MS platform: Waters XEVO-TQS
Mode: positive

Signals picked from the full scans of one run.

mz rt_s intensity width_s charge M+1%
609.753 635 1.0e7 101 - -
539.918 635 9.3e6 47 - -
518.154 638 1.0e7 196 - -
609.881 638 9.3e6 114 - -
518.026 638 9.1e6 41 - -
540.750 642 7.6e6 89 - -
562.129 645 1.1e7 231 - -
430.329 645 1.0e7 76 - -
540.622 645 8.4e6 25 - -
518.538 648 9.5e6 73 - -
628.443 648 8.8e6 51 - -
584.021 648 8.7e6 92 - -
325.921 648 8.6e6 54 - -
539.982 648 8.5e6 22 - -
528.204 648 8.3e6 54 - -
711.334 648 8.1e6 123 - -
496.326 651 1.1e7 73 - -
496.198 651 1.1e7 231 - -
798.447 651 9.9e6 332 - -
496.454 651 9.7e6 108 - -
711.270 651 9.3e6 146 - -
518.602 651 9.1e6 35 - -
528.524 654 1.1e7 28 - -
518.474 654 9.4e6 111 - -
496.518 654 8.6e6 130 - -
488.069 654 8.5e6 25 - -
711.398 654 8.2e6 22 - -
326.561 657 1.1e7 240 - -
496.390 657 1.0e7 82 - -
473.922 657 8.2e6 82 - -
628.123 657 8.2e6 35 - -
578.644 661 1.3e7 322 - -
430.393 661 8.9e6 63 - -
496.134 661 7.7e6 22 - -
562.513 667 1.2e7 272 - -
570.195 670 8.5e6 108 - -
583.957 670 8.1e6 35 - -
606.232 673 1.0e7 206 - -
534.669 673 8.1e6 79 - -
539.854 673 7.9e6 22 - -
240.586 676 9.8e6 57 - -
408.373 676 7.5e6 25 - -
628.507 680 9.6e6 57 - -
540.046 683 9.4e6 79 - -
628.315 683 9.0e6 92 - -
628.379 683 8.8e6 101 - -
683.938 683 7.8e6 38 - -
561.937 686 8.9e6 70 - -
583.829 689 8.8e6 32 - -
446.525 689 8.7e6 47 - -
496.006 689 7.8e6 44 - -
562.705 692 9.0e6 16 - -
584.661 692 9.0e6 180 - -
750.378 692 8.1e6 22 - -
518.538 692 7.8e6 25 - -
606.296 695 1.0e7 183 - -
798.511 695 9.9e6 54 - -
562.065 695 8.3e6 133 - -
460.159 699 1.0e7 158 - -
518.026 699 7.9e6 32 - -
496.390 702 9.9e6 35 - -
562.578 702 9.0e6 22 - -
754.538 702 7.8e6 35 - -
518.090 705 9.7e6 152 - -
488.133 708 8.3e6 108 - -
570.451 708 7.6e6 16 - -
562.834 714 7.6e6 16 - -
402.676 718 8.5e6 28 - -
430.393 724 8.6e6 38 - -
578.708 724 7.7e6 92 - -
473.986 727 8.7e6 32 - -
388.592 730 1.0e7 98 - -
584.853 740 1.0e7 63 - -
239.754 740 8.1e6 19 - -
430.329 740 8.0e6 16 - -
599.127 746 7.7e6 32 - -
628.123 749 8.0e6 28 - -
180.663 752 9.0e6 142 - -
621.658 752 8.2e6 44 - -
628.315 752 8.2e6 47 - -
754.538 752 7.7e6 51 - -
460.543 755 9.1e6 51 - -
628.443 755 8.4e6 28 - -
181.175 759 1.2e7 130 - -
628.379 759 9.8e6 114 - -
180.727 759 9.8e6 101 - -
430.457 759 7.6e6 32 - -
180.919 762 1.2e7 168 - -
180.599 762 9.5e6 28 - -
325.921 762 8.7e6 174 - -
181.303 762 8.0e6 63 - -
583.957 762 8.0e6 25 - -
430.201 762 8.0e6 44 - -
181.047 765 1.3e7 149 - -
140.329 765 1.1e7 152 - -
540.686 765 9.4e6 25 - -
408.245 765 8.7e6 51 - -
584.789 765 8.4e6 70 - -
181.239 768 1.1e7 127 - -
473.922 768 9.0e6 54 - -
539.854 768 7.8e6 35 - -
584.021 771 8.8e6 44 - -
711.270 771 8.7e6 22 - -
180.855 774 1.4e7 120 - -
798.319 774 9.8e6 98 - -
496.326 774 9.8e6 120 - -
606.488 774 8.8e6 196 - -
570.451 774 8.4e6 54 - -
752.362 774 7.7e6 22 - -
528.140 778 9.2e6 149 - -
798.383 778 8.7e6 133 - -
180.791 781 1.3e7 155 - -
628.571 784 8.6e6 85 - -
753.770 784 8.4e6 38 - -
621.658 784 8.2e6 32 - -
628.443 784 8.0e6 32 - -
181.111 787 1.2e7 120 - -
528.588 787 9.3e6 101 - -
473.986 787 8.9e6 51 - -
584.661 787 8.9e6 51 - -
139.561 790 1.3e7 139 - -
496.134 790 8.6e6 133 - -
578.708 793 7.6e6 13 - -
540.878 797 8.3e6 41 - -
496.262 797 7.9e6 32 - -
798.511 797 7.8e6 38 - -
570.579 797 7.6e6 22 - -
584.085 800 1.1e7 250 - -
430.329 800 7.8e6 44 - -
474.498 803 1.0e7 259 - -
584.021 806 9.4e6 13 - -
584.917 806 8.3e6 35 - -
570.131 806 8.0e6 28 - -
584.853 809 1.0e7 44 - -
474.562 809 9.0e6 44 - -
665.696 809 9.0e6 142 - -
750.378 809 8.3e6 108 - -
570.067 809 8.2e6 28 - -
628.507 812 8.3e6 57 - -
583.893 816 9.0e6 19 - -
798.447 816 8.9e6 123 - -
562.065 816 8.7e6 38 - -
752.362 816 8.2e6 35 - -
583.957 822 9.1e6 47 - -
473.922 822 8.1e6 35 - -
430.329 828 8.5e6 16 - -
754.474 828 8.3e6 47 - -
628.251 831 1.1e7 82 - -
408.245 831 8.3e6 25 - -
606.552 835 8.8e6 19 - -
540.622 841 1.0e7 199 - -
474.626 844 9.3e6 38 - -
518.538 847 1.1e7 98 - -
430.265 850 9.4e6 22 - -
534.669 854 8.2e6 35 - -
518.026 854 7.9e6 38 - -
562.001 857 7.9e6 57 - -
528.076 863 8.3e6 70 - -
474.562 876 1.0e7 25 - -
